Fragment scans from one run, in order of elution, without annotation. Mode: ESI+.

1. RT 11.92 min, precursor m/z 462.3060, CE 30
# mass	Abund
52.7367	877
57.8533	846
75.8688	989
83.6270	985
85.3157	933
132.3137	839
172.2821	999
223.4076	889
304.7916	875
329.1823	975
417.4822	944

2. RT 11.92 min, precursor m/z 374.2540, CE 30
# mass	Abund
70.0013	999
82.1331	688

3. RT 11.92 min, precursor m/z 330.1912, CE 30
# mass	Abund
66.9915	938
84.4444	999
122.8491	843
165.7897	780

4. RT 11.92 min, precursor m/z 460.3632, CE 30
# mass	Abund
63.8729	776
67.3018	817
79.9907	999
93.7420	682
110.1637	729
110.5394	693
131.5257	793
385.7354	955
441.1302	877

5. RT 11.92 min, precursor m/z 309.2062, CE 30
# mass	Abund
51.1221	742
52.6950	830
73.5123	826
141.6368	853
242.5642	999

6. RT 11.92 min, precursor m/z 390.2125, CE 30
# mass	Abund
55.0595	117
71.0855	130
149.0230	999
167.0344	149
308.8318	133

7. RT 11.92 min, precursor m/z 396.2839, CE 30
# mass	Abund
59.4976	872
120.9949	908
130.2371	999
169.4332	889
180.7483	737
311.3721	855

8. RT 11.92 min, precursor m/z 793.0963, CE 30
# mass	Abund
86.0963	185
107.1145	69
131.9729	58
146.9816	158
162.9555	110
184.0734	999
194.9527	59
303.9926	68
512.3906	81
617.5018	67

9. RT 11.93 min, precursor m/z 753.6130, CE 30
# mass	Abund
86.0963	25
184.0734	999
753.6126	20

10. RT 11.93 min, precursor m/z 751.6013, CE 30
# mass	Abund
86.0964	27
184.0732	999

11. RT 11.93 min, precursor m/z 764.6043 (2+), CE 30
# mass	Abund
184.0735	999
592.5301	168
623.5038	233
1347.8132	141

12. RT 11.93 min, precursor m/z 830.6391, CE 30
# mass	Abund
100.9886	40
109.1011	38
146.9815	477
184.0732	956
297.1768	42
398.7137	45
487.2296	59
575.5048	78
625.5167	87
647.5005	999
647.6282	79
648.5073	139
771.4958	326
772.5898	51

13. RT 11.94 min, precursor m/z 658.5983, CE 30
# mass	Abund
71.0331	304
79.0832	338
89.0598	942
101.1326	289
133.0861	999
165.2092	344
632.0706	352

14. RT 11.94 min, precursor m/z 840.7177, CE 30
# mass	Abund
99.3238	324
153.8845	306
184.0736	999
194.6285	316
231.1053	282

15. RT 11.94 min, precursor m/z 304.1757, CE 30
# mass	Abund
55.3070	842
68.6201	999
79.1391	914
99.6001	927
101.6214	903
101.6555	904
110.0530	901
133.5883	918
147.1607	904
199.5323	877
248.7093	793

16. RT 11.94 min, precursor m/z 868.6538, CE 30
# mass	Abund
184.0733	999
185.0770	125
200.2577	30
285.0230	28
285.3343	26
300.0161	60
310.2048	33
653.9225	34
716.1370	33
811.6009	36

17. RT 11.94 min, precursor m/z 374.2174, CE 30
# mass	Abund
50.2067	888
78.6065	806
91.4131	862
102.4202	886
129.7276	996
147.1881	999
152.7043	912
192.7376	908
250.7562	844

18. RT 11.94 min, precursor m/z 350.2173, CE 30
# mass	Abund
51.0826	999
79.0003	977

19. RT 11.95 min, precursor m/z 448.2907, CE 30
# mass	Abund
74.1015	335
88.1121	999
102.1278	430
230.0384	323
274.7662	379

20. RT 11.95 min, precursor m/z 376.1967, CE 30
# mass	Abund
88.1121	999
195.2148	600
254.9014	525
348.2263	523
369.4232	627

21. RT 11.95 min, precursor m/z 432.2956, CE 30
# mass	Abund
88.1120	999
104.0880	264
269.3261	254
418.4662	262

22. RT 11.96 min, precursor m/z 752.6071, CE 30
# mass	Abund
86.0962	27
184.0733	999

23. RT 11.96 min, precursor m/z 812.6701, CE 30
# mass	Abund
86.0962	36
124.9997	22
184.0733	999
185.0766	218
186.0777	85

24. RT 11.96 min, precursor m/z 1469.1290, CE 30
# mass	Abund
155.1553	31
159.1947	33
184.0731	999
640.8962	33
753.6204	91

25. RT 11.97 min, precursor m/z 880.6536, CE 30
# mass	Abund
152.1191	32
164.1299	32
184.0732	999
621.1531	36
822.6125	77

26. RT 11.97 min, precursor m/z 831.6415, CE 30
# mass	Abund
95.0852	42
98.8784	27
146.9816	917
184.0734	511
185.0773	64
291.7905	29
340.1084	31
397.8942	27
491.2604	37
627.5337	264
648.5060	76
649.5173	999
773.5046	373

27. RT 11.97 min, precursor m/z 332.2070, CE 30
# mass	Abund
61.6215	719
63.5494	575
80.7212	640
88.1126	833
94.6858	645
138.2644	609
175.2260	999
194.8036	744
221.3704	697

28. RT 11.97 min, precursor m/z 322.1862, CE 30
# mass	Abund
56.7410	999
199.4440	844
213.2574	860
245.8013	960
262.4523	843

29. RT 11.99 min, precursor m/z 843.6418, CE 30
# mass	Abund
122.0016	100
146.9814	877
184.0729	986
273.9688	108
639.5291	243
661.5139	999
785.5117	484

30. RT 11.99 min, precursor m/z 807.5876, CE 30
# mass	Abund
86.0964	73
146.9817	105
184.0731	999
591.5372	81
602.5243	30
624.5040	93
748.4969	32

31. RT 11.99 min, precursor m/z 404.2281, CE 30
# mass	Abund
52.0652	690
56.8941	713
88.1123	999
169.8768	754
227.1302	730

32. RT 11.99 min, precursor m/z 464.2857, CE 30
# mass	Abund
97.9779	885
177.2051	999
182.8007	943
416.9571	949

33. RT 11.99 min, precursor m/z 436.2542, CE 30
# mass	Abund
59.7556	329
88.1630	291
149.0237	999
284.5834	289
316.3919	349

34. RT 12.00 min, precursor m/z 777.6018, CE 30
# mass	Abund
84.9743	247
184.0738	999
353.3062	460
369.9417	241
635.9951	264
637.5188	573
762.3285	264

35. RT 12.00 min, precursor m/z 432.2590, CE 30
# mass	Abund
63.0014	521
88.1118	999
331.8696	532
385.7351	472

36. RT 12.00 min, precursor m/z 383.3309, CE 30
# mass	Abund
60.3008	245
62.2500	236
67.5336	232
81.2576	226
113.5990	245
133.6469	285
176.5789	301
227.8116	273
237.6422	243
366.0734	311
383.3318	999

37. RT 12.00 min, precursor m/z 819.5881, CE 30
# mass	Abund
101.2219	260
126.4175	310
146.9817	270
184.0737	999
214.3246	289
365.0892	288

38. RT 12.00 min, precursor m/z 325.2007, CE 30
# mass	Abund
68.0644	660
69.0339	654
280.1310	657
300.1644	999

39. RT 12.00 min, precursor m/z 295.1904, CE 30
# mass	Abund
111.9439	872
123.0801	879
185.8251	999
246.2970	874

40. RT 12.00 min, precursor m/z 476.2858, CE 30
# mass	Abund
63.8895	751
67.9586	838
88.1120	999
122.0252	958

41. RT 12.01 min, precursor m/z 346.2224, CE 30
# mass	Abund
102.9998	979
167.9016	999
175.7311	934

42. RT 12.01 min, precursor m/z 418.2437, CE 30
# mass	Abund
54.8652	887
105.8069	999

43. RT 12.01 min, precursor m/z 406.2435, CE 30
# mass	Abund
63.5939	948
76.1499	999
79.2185	871
172.2348	844
178.1033	932
275.7683	812
339.0043	942

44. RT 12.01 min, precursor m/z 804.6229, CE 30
# mass	Abund
135.9956	123
136.9700	114
154.8101	117
172.9543	158
184.0729	999

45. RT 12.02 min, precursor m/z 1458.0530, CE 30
# mass	Abund
184.0737	141
265.2535	104
575.5046	999
576.5089	89
601.5170	979
602.5287	73

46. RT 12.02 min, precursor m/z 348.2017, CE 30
# mass	Abund
63.9981	884
74.8840	906
249.2960	959
329.2420	999

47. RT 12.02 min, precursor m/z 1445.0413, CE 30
# mass	Abund
162.8992	563
168.1153	605
184.0735	999
472.8162	591
490.8398	672

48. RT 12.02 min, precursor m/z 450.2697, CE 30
# mass	Abund
51.2519	954
115.0749	999
153.0243	957

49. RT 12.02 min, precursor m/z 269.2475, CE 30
# mass	Abund
50.6701	798
70.4516	854
77.1404	999
79.5977	873
89.6504	799
145.5778	831
153.0769	887

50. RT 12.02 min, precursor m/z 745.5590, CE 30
# mass	Abund
86.0968	22
95.0854	31
170.0583	30
184.0733	999
575.5073	39
576.5076	143
603.5284	55
604.5306	93

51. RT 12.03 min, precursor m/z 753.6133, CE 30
# mass	Abund
86.0963	26
184.0734	999

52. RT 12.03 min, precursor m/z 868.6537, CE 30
# mass	Abund
184.0732	999
810.5997	64

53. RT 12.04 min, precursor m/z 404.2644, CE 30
# mass	Abund
51.7265	941
57.2558	857
57.9422	864
328.2804	999
328.5284	939

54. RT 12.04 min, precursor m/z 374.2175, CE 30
# mass	Abund
57.0365	877
57.9174	893
59.7776	997
141.3015	991
208.3646	896
210.5621	846
211.5295	999

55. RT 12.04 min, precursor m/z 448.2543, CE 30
# mass	Abund
88.1123	999
141.0025	679
170.1001	631
327.7328	717

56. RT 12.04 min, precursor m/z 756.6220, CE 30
# mass	Abund
146.9825	192
184.0731	999
185.0768	273
186.0786	272
601.5219	412
615.5276	186
665.2903	134

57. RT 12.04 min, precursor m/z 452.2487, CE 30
# mass	Abund
89.9678	925
115.9371	787
268.4936	963
348.5907	999

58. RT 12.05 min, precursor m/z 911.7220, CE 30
# mass	Abund
100.8783	839
101.1184	749
158.8034	789
184.0738	999
206.9856	789
214.8485	779
225.2274	748
263.3184	757
360.4294	864
379.1740	762
396.9534	821
443.7632	895
583.4214	807
618.8075	919
621.0380	766
689.7833	752
699.7139	811
804.6332	848

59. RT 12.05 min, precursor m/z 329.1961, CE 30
# mass	Abund
51.3578	877
55.1173	849
63.1806	783
65.8388	792
103.9310	999
107.5150	894
131.9620	829

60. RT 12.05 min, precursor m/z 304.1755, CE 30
# mass	Abund
52.7192	831
60.1305	999
66.9895	769
96.6618	726
116.6255	756
181.9010	792
245.5068	717
269.5748	782

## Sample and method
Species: Caenorhabditis elegans
MS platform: Thermo Orbitrap ID-X Tribrid
Study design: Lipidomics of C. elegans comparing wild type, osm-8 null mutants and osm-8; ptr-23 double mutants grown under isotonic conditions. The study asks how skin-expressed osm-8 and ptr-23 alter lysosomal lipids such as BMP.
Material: whole worms (day 1 adults)
Time: day 1 adult
Method: positive mode lipidomics, C18
Medium: NGM plates with OP50, 51 mM NaCl
Genotype: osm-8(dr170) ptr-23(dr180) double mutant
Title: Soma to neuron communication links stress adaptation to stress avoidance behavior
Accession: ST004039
